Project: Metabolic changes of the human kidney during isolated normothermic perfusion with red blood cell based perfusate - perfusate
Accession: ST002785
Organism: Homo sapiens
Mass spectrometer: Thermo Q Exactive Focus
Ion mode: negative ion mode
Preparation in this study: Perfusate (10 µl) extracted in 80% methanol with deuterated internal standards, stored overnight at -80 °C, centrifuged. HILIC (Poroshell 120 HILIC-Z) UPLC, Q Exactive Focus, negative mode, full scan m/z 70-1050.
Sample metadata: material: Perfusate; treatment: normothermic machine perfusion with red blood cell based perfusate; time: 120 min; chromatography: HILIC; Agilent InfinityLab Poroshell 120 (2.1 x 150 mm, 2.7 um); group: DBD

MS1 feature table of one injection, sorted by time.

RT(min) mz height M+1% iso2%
3.98 126.031 5.4e4 - -
3.98 258.821 3.9e4 - -
3.99 259.820 4.0e4 - -
3.99 257.820 4.2e4 - -
4.01 105.019 3.9e4 - -
4.02 263.945 2.9e4 - -
4.03 211.977 1.5e5 - -
4.03 118.969 5.4e4 - -
4.04 179.902 4.7e4 - -
4.05 134.936 6.2e4 - -
4.05 216.024 3.8e4 - -
4.06 237.861 2.9e4 - -
4.07 126.030 3.7e4 - -
4.07 112.020 3.1e4 - -
4.07 181.071 8.0e4 - -
4.07 134.852 6.5e4 - -
4.07 235.864 3.1e4 - -
4.08 209.949 3.4e4 - -
4.10 126.030 4.1e4 - -
4.11 105.019 3.7e4 - -
4.12 121.944 1.8e5 - -
4.12 118.899 2.8e4 - -
4.13 214.027 1.0e5 - -
4.13 155.865 8.1e4 - -
4.13 177.905 7.1e4 - -
4.13 304.078 3.2e4 - -
4.14 201.035 9.2e4 - -
4.14 464.991 3.6e4 - -
4.14 134.061 3.0e4 - -
4.15 432.151 2.9e4 - -
4.15 125.024 1.4e5 - -
4.16 134.937 5.3e4 - -
4.17 126.031 2.9e4 - -
4.17 140.009 2.8e4 - -
4.18 124.984 6.4e4 - -
4.18 105.019 4.1e4 - -
4.21 153.868 1.2e5 - -
4.21 150.889 3.3e4 - -
4.23 148.970 3.4e4 - -
4.24 179.054 1.1e5 - -
4.27 105.019 3.5e4 - -
4.28 160.954 8.8e4 - -
4.28 134.936 4.8e4 - -
4.30 330.918 1.2e5 - -
4.30 332.915 5.6e4 - -
4.30 241.046 4.4e4 - -
4.30 193.854 4.0e4 - -
4.30 329.922 3.3e4 - -
4.31 176.884 3.0e4 - -
4.33 226.057 6.0e4 - -
4.33 404.014 3.9e4 - -
4.33 331.918 2.9e4 - -
4.33 174.887 6.9e4 - -
4.34 191.858 7.8e4 - -
4.34 407.032 6.2e4 - -
4.35 210.088 1.5e5 - -
4.35 189.861 1.1e5 - -
4.39 306.057 3.1e4 - -
4.40 357.937 3.6e4 - -
4.44 134.937 2.9e4 - -
4.47 201.906 7.6e4 - -
4.48 120.996 3.4e4 - -
4.48 81.046 6.4e4 - -
4.51 243.062 1.3e5 - -
4.53 316.890 7.8e4 26 -
4.54 204.924 3.9e4 - -
4.64 221.104 2.0e5 - -
4.65 164.091 5.2e4 - -
4.65 126.905 4.1e4 - -
4.65 137.072 4.8e4 - -
4.66 204.066 6.9e4 - -
4.70 163.061 5.2e4 - -
4.72 223.082 2.6e5 - -
4.79 254.015 3.4e4 - -
4.82 175.124 7.5e4 - -
4.90 176.983 4.5e4 - -
4.92 152.939 2.8e4 - -
4.93 267.073 1.8e5 - -
4.94 96.986 8.5e4 - -
4.94 127.001 1.6e5 - -
4.99 223.020 3.6e4 - -
5.03 123.056 2.4e5 - -
5.03 111.020 9.8e4 - -
5.03 105.017 4.0e4 - -
5.03 134.080 4.0e4 - -
5.05 147.004 5.3e4 - -
5.05 183.934 8.7e4 - -
5.05 143.991 3.1e4 - -
5.11 220.873 3.0e4 - -
5.12 216.880 1.6e5 - -
5.15 189.040 3.1e4 - -
5.17 181.050 3.1e4 - -
5.18 115.040 1.3e5 - -
5.18 245.894 2.2e5 - -
5.20 218.876 8.7e4 - -
5.23 217.854 1.3e5 - -
5.23 89.002 5.9e4 - -
5.26 89.002 7.5e4 - -
5.29 89.047 9.9e4 - -
5.29 89.002 7.6e4 - -
5.29 175.098 2.8e4 - -
5.31 89.046 1.1e5 - -
5.33 147.066 1.1e5 - -
5.34 89.002 1.0e5 - -
5.35 89.047 1.2e5 - -
5.36 89.001 1.3e5 - -
5.37 89.046 1.5e5 - -
5.39 89.047 1.4e5 - -
5.40 148.980 1.1e5 - -
5.40 211.082 3.3e4 - -
5.40 92.034 4.3e4 - -
5.42 151.026 6.8e4 - -
5.43 270.975 3.1e4 - -
5.44 89.048 1.2e5 - -
5.44 158.956 9.1e4 - -
5.45 167.837 1.3e5 - -
5.45 163.008 4.3e4 - -
5.46 145.050 6.0e4 - -
5.49 89.047 1.7e5 - -
5.49 159.075 7.9e4 - -
5.49 287.989 4.2e4 - -
5.49 241.030 3.5e4 - -
5.49 89.006 3.2e4 - -
5.50 89.001 1.0e5 - -
5.50 162.957 2.9e4 - -
5.50 135.027 7.3e4 - -
5.50 180.078 5.5e4 - -
5.50 377.113 4.8e4 - -
5.50 251.115 4.4e4 - -
5.50 92.034 4.3e4 - -
5.51 214.946 1.3e5 - -
5.52 239.103 3.6e4 - -
5.53 125.001 7.7e4 - -
5.53 151.061 1.4e5 - -
5.53 179.034 3.3e4 - -
5.54 333.131 3.3e4 - -
5.54 177.038 2.8e4 - -
5.54 89.002 1.3e5 - -
5.54 145.077 1.3e5 - -
5.54 234.820 3.7e4 - -
5.54 293.176 3.4e4 - -
5.55 89.002 1.7e5 - -
5.55 201.122 8.0e4 - -
5.55 211.008 3.5e4 - -
5.56 172.030 4.3e4 - -
5.56 258.996 3.4e4 - -
5.57 187.107 2.3e5 - -
5.57 118.927 4.7e4 - -
5.57 89.046 1.7e5 - -
5.58 174.002 2.1e5 - -
5.58 288.986 1.2e5 - -
5.58 92.034 4.4e4 - -
5.58 186.975 3.2e4 - -
5.59 189.139 9.9e4 - -
5.59 213.950 3.2e4 - -
5.60 189.046 1.4e5 - -
5.60 118.927 5.1e4 - -
5.60 171.831 7.7e4 - -
5.60 192.998 3.1e4 - -
5.61 92.034 4.4e4 - -
5.62 185.012 2.5e5 - -
5.62 161.108 1.1e5 - -
5.62 215.074 2.8e4 - -
5.64 202.041 6.6e4 - -
5.64 237.005 3.8e4 - -
5.64 194.093 5.2e4 - -
5.64 162.913 5.2e4 - -
5.64 89.007 3.4e4 - -
5.64 126.998 3.2e4 - -
5.65 253.119 4.6e4 - -
5.65 192.078 4.5e4 - -
5.65 83.025 2.8e4 - -
5.65 213.004 4.9e4 - -
5.66 174.056 6.3e4 - -
5.67 92.034 3.9e4 - -
5.68 188.949 1.6e5 - -
5.68 148.096 1.1e5 - -
5.68 243.968 8.8e4 - -
5.68 235.120 6.0e4 - -
5.68 292.923 3.8e4 - -
5.69 187.001 4.0e4 - -
5.69 217.012 6.6e4 - -
5.69 150.075 4.2e4 - -
5.69 92.034 4.0e4 - -
5.69 191.107 3.8e4 - -
5.70 132.035 5.2e4 - -
5.70 144.045 3.1e4 - -
5.71 89.047 1.6e5 - -
5.71 115.921 1.2e5 - -
5.71 131.061 4.6e4 - -
5.71 150.111 3.1e4 - -
5.72 115.021 2.1e5 - -
5.72 174.040 4.9e4 - -
5.72 313.051 4.5e4 - -
5.72 92.034 4.2e4 - -
5.72 224.104 3.3e4 - -
5.74 89.002 1.7e5 - -
5.74 114.024 4.2e4 - -
5.75 392.959 3.2e4 - -
5.76 89.047 1.5e5 - -
